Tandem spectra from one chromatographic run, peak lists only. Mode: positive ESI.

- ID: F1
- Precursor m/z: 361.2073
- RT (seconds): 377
#m/z|intensità %
361.206|100
196.067|30
205.045|24
168.054|23
205.073|22
242.091|19
275.161|18
159.055|16
320.146|15
244.912|15
END

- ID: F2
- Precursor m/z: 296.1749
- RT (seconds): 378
#m/z|intensità %
296.176|100
177.059|77
275.154|23
187.031|17
279.236|13
293.163|11
173.016|10
246.900|10
163.147|9
149.017|9
END

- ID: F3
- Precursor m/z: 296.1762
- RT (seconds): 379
#m/z|intensità %
296.175|100
177.061|58
279.225|16
205.047|11
213.066|10
279.081|10
157.015|9
193.944|8
131.006|8
150.040|8
END

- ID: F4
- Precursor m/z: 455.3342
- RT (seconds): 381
#m/z|intensità %
455.334|100
323.384|12
327.883|11
196.063|10
402.825|9
97.105|9
296.169|9
123.119|9
379.157|9
157.115|9
END

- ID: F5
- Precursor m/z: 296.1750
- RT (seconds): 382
#m/z|intensità %
296.175|100
177.059|24
205.036|8
279.233|7
223.047|6
168.054|5
95.086|5
279.069|4
131.032|4
276.932|4
END

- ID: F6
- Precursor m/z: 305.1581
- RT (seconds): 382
#m/z|intensità %
305.156|100
243.868|14
261.181|11
212.920|11
291.040|11
303.139|10
193.202|10
303.178|8
95.083|8
213.913|8
END

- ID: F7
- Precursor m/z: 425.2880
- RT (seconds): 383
#m/z|intensità %
425.290|100
423.163|32
383.668|16
397.350|15
398.032|15
384.215|14
416.816|14
330.386|13
385.177|13
260.093|13
END

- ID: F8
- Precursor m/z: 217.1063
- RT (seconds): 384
#m/z|intensità %
217.103|100
193.085|26
160.084|25
121.108|23
206.887|3
END

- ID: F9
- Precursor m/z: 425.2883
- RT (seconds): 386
#m/z|intensità %
425.286|100
324.325|41
330.390|6
286.325|5
331.064|4
301.141|3
399.040|3
183.894|3
165.164|3
232.856|3
END

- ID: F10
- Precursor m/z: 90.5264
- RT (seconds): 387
#m/z|intensità %
88.021|100
79.017|23
END

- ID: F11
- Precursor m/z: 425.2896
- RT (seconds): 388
#m/z|intensità %
425.287|100
324.326|98
325.329|12
359.868|6
352.203|6
393.229|5
311.878|5
366.863|5
376.173|5
261.063|5
END

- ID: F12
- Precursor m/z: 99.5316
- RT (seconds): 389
#m/z|intensità %
88.023|100
79.018|81
97.027|41
91.026|14
END

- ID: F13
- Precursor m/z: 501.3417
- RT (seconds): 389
#m/z|intensità %
501.341|100
499.361|12
438.229|8
177.112|7
233.180|7
264.880|6
197.108|6
284.083|6
391.721|6
498.357|6
END

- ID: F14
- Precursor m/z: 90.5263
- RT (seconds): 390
#m/z|intensità %
88.023|100
79.018|32
89.026|26
88.086|14
88.094|13
88.065|6
END

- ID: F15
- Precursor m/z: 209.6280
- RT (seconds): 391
#m/z|intensità %
198.118|100
189.115|45
123.115|38
149.012|37
164.925|31
141.068|28
191.943|22
192.173|21
183.931|20
185.037|19
END

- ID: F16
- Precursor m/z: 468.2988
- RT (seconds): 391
#m/z|intensità %
468.295|100
465.288|11
89.061|9
266.845|8
370.879|8
465.788|8
205.076|7
373.711|7
365.800|6
258.866|6
END

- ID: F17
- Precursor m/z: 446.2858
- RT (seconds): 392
#m/z|intensità %
446.285|100
189.040|16
443.784|14
359.869|12
254.920|9
85.101|9
200.919|9
387.206|8
386.891|8
438.481|8
END

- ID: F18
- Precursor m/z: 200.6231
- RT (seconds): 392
#m/z|intensità %
149.013|100
81.070|40
189.125|37
198.122|29
131.004|20
181.988|18
END

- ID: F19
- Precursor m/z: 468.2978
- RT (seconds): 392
#m/z|intensità %
468.297|100
465.305|26
465.878|25
421.830|23
265.843|22
447.837|20
449.983|18
410.245|16
359.867|16
259.153|15
END

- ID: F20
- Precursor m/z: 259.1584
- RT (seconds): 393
#m/z|intensità %
259.158|100
140.041|50
149.051|20
248.945|19
212.922|18
239.938|17
153.006|17
242.905|17
217.050|17
130.997|16
END

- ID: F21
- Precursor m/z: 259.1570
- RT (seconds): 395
#m/z|intensità %
259.156|100
149.044|24
140.041|22
223.047|17
205.034|13
175.028|11
152.949|10
238.931|10
132.007|9
237.065|9
END

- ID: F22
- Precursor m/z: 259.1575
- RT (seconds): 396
#m/z|intensità %
259.158|100
149.044|16
205.044|15
250.143|12
140.041|11
223.050|9
175.031|9
112.995|9
151.147|8
142.037|6
END

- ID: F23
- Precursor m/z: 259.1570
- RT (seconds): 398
#m/z|intensità %
259.158|100
140.041|35
149.009|22
149.048|17
158.995|17
205.039|17
219.051|17
187.028|17
190.039|14
239.231|13
END

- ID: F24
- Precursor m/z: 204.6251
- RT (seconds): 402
#m/z|intensità %
149.012|100
167.023|93
95.089|53
131.001|46
149.099|42
149.131|36
164.011|35
202.132|34
185.036|32
109.104|31
END

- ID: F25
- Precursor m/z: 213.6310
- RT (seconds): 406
#m/z|intensità %
193.120|100
167.024|86
211.128|78
187.999|76
149.009|57
131.001|49
200.115|45
121.101|41
192.984|40
185.035|39
END

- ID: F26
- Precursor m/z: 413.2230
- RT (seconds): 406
#m/z|intensità %
311.188|100
413.225|84
329.201|67
293.175|34
367.216|25
385.233|21
330.201|17
313.190|12
205.048|9
168.114|8
END

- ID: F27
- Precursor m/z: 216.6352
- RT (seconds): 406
#m/z|intensità %
171.020|100
187.111|86
205.125|79
215.090|71
209.950|66
194.136|58
111.118|57
133.035|57
130.997|48
97.094|46
END

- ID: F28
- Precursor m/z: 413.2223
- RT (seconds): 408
#m/z|intensità %
413.228|100
293.179|47
311.190|46
329.199|45
367.220|34
285.137|28
369.225|24
332.854|23
196.067|21
272.102|19
END

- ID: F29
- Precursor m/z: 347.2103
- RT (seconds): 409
#m/z|intensità %
347.214|100
205.070|74
336.894|58
281.908|54
105.069|49
344.936|48
338.204|44
276.904|44
288.991|43
243.049|42
END

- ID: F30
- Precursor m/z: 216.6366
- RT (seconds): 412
#m/z|intensità %
171.013|100
149.025|90
123.116|89
215.124|73
192.989|67
135.113|30
END

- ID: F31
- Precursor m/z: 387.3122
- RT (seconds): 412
#m/z|intensità %
387.307|100
131.071|53
385.384|42
350.878|32
251.928|24
137.135|24
223.052|23
355.975|23
270.102|22
94.074|19
END

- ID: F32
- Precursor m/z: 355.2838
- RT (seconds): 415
#m/z|intensità %
263.236|100
245.226|67
337.291|54
304.185|44
123.074|43
303.186|42
147.113|41
332.015|39
331.311|38
287.149|36
END

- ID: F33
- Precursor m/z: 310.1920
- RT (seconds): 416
#m/z|intensità %
310.193|100
254.876|61
299.899|41
111.080|40
177.068|36
255.886|34
290.893|28
193.948|28
107.083|27
224.156|27
END

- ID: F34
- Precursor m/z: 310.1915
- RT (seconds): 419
#m/z|intensità %
303.181|100
275.202|67
285.178|66
302.030|60
275.894|59
268.299|55
266.275|51
168.058|46
255.134|43
205.042|39
END

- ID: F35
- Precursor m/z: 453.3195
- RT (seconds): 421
#m/z|intensità %
453.319|100
233.071|5
451.304|4
199.119|4
437.896|3
327.207|3
185.125|3
419.833|3
276.899|3
336.847|2
END

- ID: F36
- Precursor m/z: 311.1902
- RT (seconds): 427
#m/z|intensità %
311.190|100
293.176|24
243.142|8
234.924|8
289.680|7
165.127|7
216.909|7
107.084|6
288.089|6
233.066|5
END

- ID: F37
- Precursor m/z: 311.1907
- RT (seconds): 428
#m/z|intensità %
311.190|100
293.169|24
131.036|11
287.170|9
294.178|8
245.864|8
101.057|8
309.279|7
276.904|6
293.138|6
END

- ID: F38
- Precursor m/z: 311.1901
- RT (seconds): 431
#m/z|intensità %
311.191|100
293.171|12
273.135|11
220.213|10
231.152|8
245.089|7
249.100|7
239.053|7
279.214|7
177.021|6
END

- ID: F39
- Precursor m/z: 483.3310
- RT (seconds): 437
#m/z|intensità %
483.329|100
221.128|7
133.085|7
389.209|6
292.899|4
413.267|4
175.132|4
221.073|4
398.904|3
375.825|3
END

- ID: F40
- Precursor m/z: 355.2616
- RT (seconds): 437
#m/z|intensità %
355.261|100
337.204|66
350.222|17
223.942|15
326.919|15
290.901|15
222.914|14
226.101|14
338.214|13
339.242|13
END

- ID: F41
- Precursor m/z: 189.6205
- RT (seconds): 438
#m/z|intensità %
178.111|100
187.111|63
169.104|35
181.052|30
95.091|28
81.064|28
152.954|27
109.101|26
83.087|23
137.131|22
END

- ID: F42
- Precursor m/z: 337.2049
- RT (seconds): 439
#m/z|intensità %
337.205|100
319.198|24
320.205|7
317.195|7
309.277|5
247.246|4
320.927|4
253.071|4
205.019|4
97.098|4
END

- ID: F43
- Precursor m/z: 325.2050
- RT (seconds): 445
#m/z|intensità %
325.204|100
307.191|32
277.185|19
309.200|16
151.113|15
191.126|12
237.116|12
183.117|5
END

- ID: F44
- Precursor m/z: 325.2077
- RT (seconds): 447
#m/z|intensità %
325.207|100
301.880|47
307.202|37
124.117|23
227.129|22
279.234|20
288.155|19
117.997|17
255.206|9
191.101|8
END

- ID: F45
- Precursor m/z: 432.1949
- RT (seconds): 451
#m/z|intensità %
432.190|100
341.301|25
415.350|22
416.341|20
332.087|16
131.073|14
302.057|14
277.152|13
410.788|13
287.021|12
END

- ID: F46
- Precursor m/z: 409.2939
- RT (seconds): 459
#m/z|intensità %
409.293|100
236.164|5
174.998|5
385.025|5
213.107|4
407.107|4
407.260|4
342.199|4
90.064|4
250.167|1
END

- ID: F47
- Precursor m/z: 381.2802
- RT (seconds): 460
#m/z|intensità %
358.208|100
363.304|96
348.858|93
199.047|79
246.887|65
357.220|65
111.084|63
181.092|57
359.190|49
339.227|49
END

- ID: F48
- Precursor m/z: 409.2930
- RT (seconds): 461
#m/z|intensità %
409.293|100
166.082|7
237.176|7
375.878|6
236.161|6
372.873|5
310.828|4
321.209|4
90.976|4
251.167|3
END

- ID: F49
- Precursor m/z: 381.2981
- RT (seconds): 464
#m/z|intensità %
381.296|100
357.192|44
359.182|44
339.179|35
189.006|31
339.220|27
363.300|21
203.016|19
195.072|17
321.214|17
END

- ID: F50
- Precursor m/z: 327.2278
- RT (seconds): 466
#m/z|intensità %
327.227|100
237.222|14
284.915|13
284.265|13
259.114|11
325.272|9
228.207|9
309.275|8
243.072|7
222.861|7
END

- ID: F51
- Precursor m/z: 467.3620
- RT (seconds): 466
#m/z|intensità %
407.326|100
467.363|40
408.337|20
465.318|11
226.101|6
409.357|6
327.229|5
383.260|5
375.827|5
381.158|5
END

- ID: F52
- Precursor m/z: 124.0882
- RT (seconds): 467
#m/z|intensità %
124.087|100
106.906|10
END

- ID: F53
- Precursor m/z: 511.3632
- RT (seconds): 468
#m/z|intensità %
511.362|100
507.511|8
498.491|6
418.352|4
509.348|4
175.028|4
289.230|4
167.106|4
492.448|4
119.086|4
END

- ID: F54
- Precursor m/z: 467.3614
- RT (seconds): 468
#m/z|intensità %
407.327|100
467.361|36
465.304|24
408.330|24
393.854|22
284.816|21
267.090|19
448.399|18
184.898|17
423.800|16
END

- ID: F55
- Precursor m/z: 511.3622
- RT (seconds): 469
#m/z|intensità %
511.358|100
133.088|19
304.234|11
507.512|10
339.228|9
509.373|9
369.187|8
188.106|8
498.489|8
117.089|8
END

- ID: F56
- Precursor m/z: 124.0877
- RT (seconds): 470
#m/z|intensità %
124.088|100
123.967|28
END

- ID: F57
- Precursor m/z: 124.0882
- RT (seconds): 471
#m/z|intensità %
124.087|100
107.974|18
END

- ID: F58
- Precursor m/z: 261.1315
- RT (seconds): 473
#m/z|intensità %
261.131|100
218.118|7
220.904|7
159.113|5
END

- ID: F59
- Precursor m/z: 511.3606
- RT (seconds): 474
#m/z|intensità %
511.360|100
229.109|10
357.171|10
228.929|10
478.811|8
178.985|7
503.295|7
498.987|7
412.874|6
400.839|6
END

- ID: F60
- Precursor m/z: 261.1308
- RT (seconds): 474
#m/z|intensità %
261.133|100
238.909|18
151.104|11
211.097|4
121.904|3
END

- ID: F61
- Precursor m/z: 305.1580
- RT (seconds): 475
#m/z|intensità %
76.275|100
END

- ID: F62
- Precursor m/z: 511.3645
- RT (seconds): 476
#m/z|intensità %
511.371|100
498.494|24
508.331|23
311.290|21
509.334|21
165.087|19
133.088|19
95.008|18
117.092|17
301.896|17
END

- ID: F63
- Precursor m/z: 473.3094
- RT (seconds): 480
#m/z|intensità %
473.305|100
456.963|33
470.293|33
471.309|31
470.808|30
398.841|28
298.867|27
396.837|25
266.871|14
END

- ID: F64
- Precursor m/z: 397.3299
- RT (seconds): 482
#m/z|intensità %
397.328|100
83.086|10
135.002|10
149.017|8
81.070|8
360.053|7
269.095|7
395.239|6
353.280|6
284.819|5
END

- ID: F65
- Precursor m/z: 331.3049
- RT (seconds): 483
#m/z|intensità %
331.302|100
83.087|18
311.875|15
288.908|11
END

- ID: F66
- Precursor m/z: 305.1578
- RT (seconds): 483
#m/z|intensità %
305.156|100
239.046|7
107.010|3
155.187|3
END

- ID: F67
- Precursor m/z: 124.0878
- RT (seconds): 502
#m/z|intensità %
124.087|100
124.035|18
123.107|12
123.049|8
END

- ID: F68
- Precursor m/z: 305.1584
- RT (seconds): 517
#m/z|intensità %
305.156|100
150.963|10
264.829|7
80.946|7
235.923|6
303.196|6
262.094|6
155.015|5
223.129|5
264.236|5
END

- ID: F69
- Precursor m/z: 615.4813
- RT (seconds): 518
#m/z|intensità %
615.477|100
613.475|54
612.421|42
522.752|35
361.234|25
515.673|22
391.085|21
107.967|20
428.365|19
448.308|19
END

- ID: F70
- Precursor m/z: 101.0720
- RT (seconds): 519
#m/z|intensità %
101.073|100
101.044|18
END

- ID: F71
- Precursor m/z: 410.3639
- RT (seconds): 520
#m/z|intensità %
410.365|100
130.049|76
84.044|20
228.042|18
200.862|16
408.422|13
311.218|13
99.041|12
240.887|12
80.059|12
END

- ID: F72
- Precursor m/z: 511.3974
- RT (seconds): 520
#m/z|intensità %
511.397|100
162.906|5
493.468|3
384.834|3
441.295|3
481.348|2
475.408|2
157.107|2
463.758|2
300.118|1
END

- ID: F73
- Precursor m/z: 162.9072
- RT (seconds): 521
#m/z|intensità %
162.909|100
117.961|33
147.092|33
124.073|32
156.859|7
END

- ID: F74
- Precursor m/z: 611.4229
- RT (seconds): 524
#m/z|intensità %
611.425|100
241.226|25
493.342|21
214.116|21
327.255|17
301.226|17
400.215|16
283.259|16
80.948|15
538.891|15
END

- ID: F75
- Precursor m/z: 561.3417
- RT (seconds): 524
#m/z|intensità %
493.351|100
327.252|57
494.355|40
328.254|10
349.234|6
559.508|5
END

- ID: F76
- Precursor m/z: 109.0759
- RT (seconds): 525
#m/z|intensità %
109.077|100
END

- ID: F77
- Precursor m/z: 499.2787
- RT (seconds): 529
#m/z|intensità %
499.273|100
284.815|38
438.831|25
353.181|24
286.811|18
210.917|16
369.114|15
322.857|15
303.827|13
409.943|13
END

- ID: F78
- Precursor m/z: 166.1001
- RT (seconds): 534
#m/z|intensità %
166.097|100
125.091|22
83.061|19
124.075|16
154.854|5
END

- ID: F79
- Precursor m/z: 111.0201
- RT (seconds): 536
#m/z|intensità %
110.072|100
111.063|44
111.087|44
111.103|24
END

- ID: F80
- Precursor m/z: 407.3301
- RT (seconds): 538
#m/z|intensità %
407.328|100
405.332|6
362.832|6
320.859|5
222.113|4
328.906|4
322.988|3
405.227|3
340.848|3
190.006|3
END

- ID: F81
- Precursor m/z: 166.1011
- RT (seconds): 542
#m/z|intensità %
125.070|100
124.083|54
149.072|44
166.105|29
149.109|26
137.106|10
107.905|5
END

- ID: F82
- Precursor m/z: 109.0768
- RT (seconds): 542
#m/z|intensità %
109.076|100
END

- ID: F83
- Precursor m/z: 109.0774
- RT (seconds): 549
#m/z|intensità %
109.077|100
END

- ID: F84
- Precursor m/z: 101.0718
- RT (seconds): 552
#m/z|intensità %
101.070|100
97.231|4
END

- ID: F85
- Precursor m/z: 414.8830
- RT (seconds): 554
#m/z|intensità %
300.883|100
158.965|58
282.863|53
240.917|44
322.860|39
413.266|32
278.905|31
244.055|30
342.842|30
302.112|29
END

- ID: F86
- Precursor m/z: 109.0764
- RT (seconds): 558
#m/z|intensità %
109.076|100
97.155|3
END

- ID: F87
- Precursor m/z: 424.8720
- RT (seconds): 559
#m/z|intensità %
90.977|100
378.865|53
241.915|45
223.902|44
240.923|43
381.413|40
310.852|37
292.092|33
244.897|26
152.875|26
END

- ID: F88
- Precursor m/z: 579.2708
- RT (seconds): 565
#m/z|intensità %
164.921|100
142.937|33
210.926|19
577.390|10
511.290|9
576.685|9
182.935|9
400.837|9
212.909|9
579.272|8
END

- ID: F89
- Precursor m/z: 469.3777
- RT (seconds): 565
#m/z|intensità %
469.372|100
177.084|16
467.351|14
422.788|11
467.394|10
427.319|7
281.306|4
400.817|4
END

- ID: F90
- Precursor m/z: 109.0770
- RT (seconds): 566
#m/z|intensità %
109.075|100
END

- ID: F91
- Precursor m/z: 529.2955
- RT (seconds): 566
#m/z|intensità %
511.282|100
142.940|84
144.935|27
226.948|27
303.067|23
226.931|22
300.867|21
362.822|21
468.843|20
160.907|20
END

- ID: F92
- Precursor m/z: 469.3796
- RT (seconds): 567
#m/z|intensità %
469.382|100
467.360|17
287.177|17
322.810|17
422.817|15
417.373|14
302.848|13
345.818|12
329.011|3
304.280|3
END

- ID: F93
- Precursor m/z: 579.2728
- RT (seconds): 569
#m/z|intensità %
164.921|100
210.927|14
579.266|13
166.918|10
142.943|7
511.283|6
END

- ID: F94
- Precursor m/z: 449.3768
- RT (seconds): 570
#m/z|intensità %
449.373|100
447.285|43
300.903|41
82.944|41
435.019|29
282.955|28
447.332|26
409.347|14
223.058|9
179.926|7
END

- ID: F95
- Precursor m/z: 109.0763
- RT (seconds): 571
#m/z|intensità %
109.076|100
END

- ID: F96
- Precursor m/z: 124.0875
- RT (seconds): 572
#m/z|intensità %
124.086|100
123.092|14
124.039|4
123.964|2
123.116|2
END

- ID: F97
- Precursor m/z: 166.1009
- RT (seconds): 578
#m/z|intensità %
166.097|100
124.086|16
112.087|12
125.083|9
107.067|6
149.070|6
124.139|4
148.074|3
138.160|2
END

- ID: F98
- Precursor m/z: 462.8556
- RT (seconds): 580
#m/z|intensità %
226.954|100
158.963|42
90.979|28
239.886|24
401.015|22
231.069|22
277.054|21
415.977|21
324.882|21
326.880|19
END

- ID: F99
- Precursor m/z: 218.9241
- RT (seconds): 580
#m/z|intensità %
200.927|100
200.962|45
82.947|29
171.988|8
END

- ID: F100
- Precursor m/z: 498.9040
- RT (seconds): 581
#m/z|intensità %
226.953|100
433.002|28
158.962|27
340.902|27
497.323|26
362.846|24
294.933|24
363.148|23
390.812|22
434.087|21
END

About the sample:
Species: Homo sapiens
MS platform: maXis
Method: C18 reverse phase, ESI positive, maXis
Material: facial skin swab
Clinical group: healthy
Extract: ethanol-water 1:1
Data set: Shiseido skin samples
